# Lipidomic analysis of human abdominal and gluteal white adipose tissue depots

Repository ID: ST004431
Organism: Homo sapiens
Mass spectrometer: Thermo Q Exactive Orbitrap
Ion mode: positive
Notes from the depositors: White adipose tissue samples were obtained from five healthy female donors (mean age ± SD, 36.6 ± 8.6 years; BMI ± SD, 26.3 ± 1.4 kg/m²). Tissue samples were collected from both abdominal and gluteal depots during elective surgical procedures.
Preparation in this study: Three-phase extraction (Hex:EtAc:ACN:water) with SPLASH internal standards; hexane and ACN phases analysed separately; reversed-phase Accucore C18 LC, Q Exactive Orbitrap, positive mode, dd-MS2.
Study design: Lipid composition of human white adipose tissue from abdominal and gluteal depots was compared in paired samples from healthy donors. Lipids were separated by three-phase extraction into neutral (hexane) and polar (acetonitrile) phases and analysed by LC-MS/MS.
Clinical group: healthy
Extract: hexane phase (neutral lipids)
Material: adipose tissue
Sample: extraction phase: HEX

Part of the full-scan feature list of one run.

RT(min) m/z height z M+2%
16.92 732.617 6.2e5 1 -
16.92 672.628 5.8e5 - -
16.92 941.799 2.8e5 - -
16.92 634.877 2.3e5 - -
16.92 729.522 1.6e5 - -
16.97 327.009 7.3e5 - -
16.97 622.650 2.3e5 - -
16.97 830.687 1.7e5 - -
16.97 354.895 1.4e5 - -
17.01 895.680 6.3e5 1 -
17.01 331.003 2.5e5 - -
17.01 937.668 1.8e5 - -
17.01 766.656 1.5e5 - -
17.06 890.725 1.5e6 1 -
17.06 913.667 1.3e6 1 -
17.06 924.769 1.3e6 - -
17.06 887.653 1.2e6 1 -
17.06 807.648 1.2e6 1 12
17.06 885.694 4.8e5 1 -
17.06 738.625 1.8e5 - -
17.06 259.133 1.4e5 - -
17.06 312.326 1.3e5 - -
17.06 516.392 1.3e5 - -
17.06 500.395 1.3e5 - -
17.11 430.915 8.7e5 - -
17.11 947.709 8.7e5 1 27
17.11 940.740 4.3e5 - -
17.11 883.776 2.9e5 - -
17.11 823.624 2.6e5 1 -
17.15 937.725 1.2e6 1 -
17.15 279.160 8.7e5 - -
17.15 844.707 6.8e5 1 -
17.15 908.791 6.0e5 1 29
17.15 833.662 5.6e5 1 -
17.15 992.771 2.7e5 - -
17.19 850.749 5.2e5 1 -
17.19 852.708 3.9e5 1 -
17.19 856.703 2.8e5 - -
17.19 403.233 2.8e5 - -
17.19 841.765 2.7e5 - -
17.19 908.738 2.3e5 - -
17.19 857.761 2.3e5 - -
17.24 829.712 1.4e6 - -
17.24 828.593 6.1e5 1 -
17.24 810.715 5.8e5 1 -
17.24 878.723 3.7e5 - -
17.24 285.243 1.9e5 - -
17.28 826.691 9.5e5 1 -
17.28 942.810 7.8e5 1 -
17.28 801.575 4.0e5 1 -
17.28 721.637 3.5e5 - -
17.28 795.723 2.9e5 - -
17.28 948.775 2.7e5 1 -
17.28 502.375 1.9e5 - -
17.28 291.253 1.9e5 - -
17.33 493.426 1.7e6 1 -
17.33 738.607 1.5e6 - -
17.33 549.489 8.4e5 1 -
17.33 738.573 6.9e5 - -
17.33 853.608 3.9e5 - -
17.33 281.248 2.9e5 - -
17.33 882.774 2.5e5 - -
17.33 514.410 1.4e5 - -
17.37 808.703 1.4e6 1 -
17.37 863.635 1.3e6 1 -
17.37 601.520 6.9e5 1 -
17.37 854.609 6.3e5 1 -
17.37 618.349 2.8e5 - -
17.37 593.444 1.5e5 - -
17.42 495.442 1.7e6 1 -
17.42 465.394 1.3e6 1 -
17.42 880.738 1.0e6 - -
17.42 547.473 9.5e5 1 -
17.42 934.806 5.6e5 1 47
17.42 783.692 5.5e5 - -
17.42 545.458 5.3e5 - -
17.42 827.590 4.5e5 - -
17.42 747.651 2.3e5 - -
17.42 973.596 2.3e5 - -
17.42 531.408 2.2e5 - -
17.42 604.539 2.2e5 - -
17.46 439.379 1.7e6 1 -
17.46 930.812 1.1e6 1 -
17.46 575.505 1.0e6 1 -
17.46 523.473 8.3e5 1 -
17.46 712.698 7.0e5 - -
17.46 782.686 6.3e5 - -
17.46 816.582 5.5e5 - -
17.46 599.505 5.2e5 - -
17.46 957.639 4.1e5 - -
17.46 766.590 2.8e5 - -
17.46 935.766 2.5e5 - -
17.46 931.621 2.2e5 - -
17.50 764.734 1.7e6 - -
17.50 889.650 1.5e6 - -
17.50 491.410 1.3e6 1 -
17.50 852.764 6.7e5 - -
17.50 858.719 6.1e5 - -
17.50 879.621 5.5e5 - -
17.50 847.748 5.1e5 - -
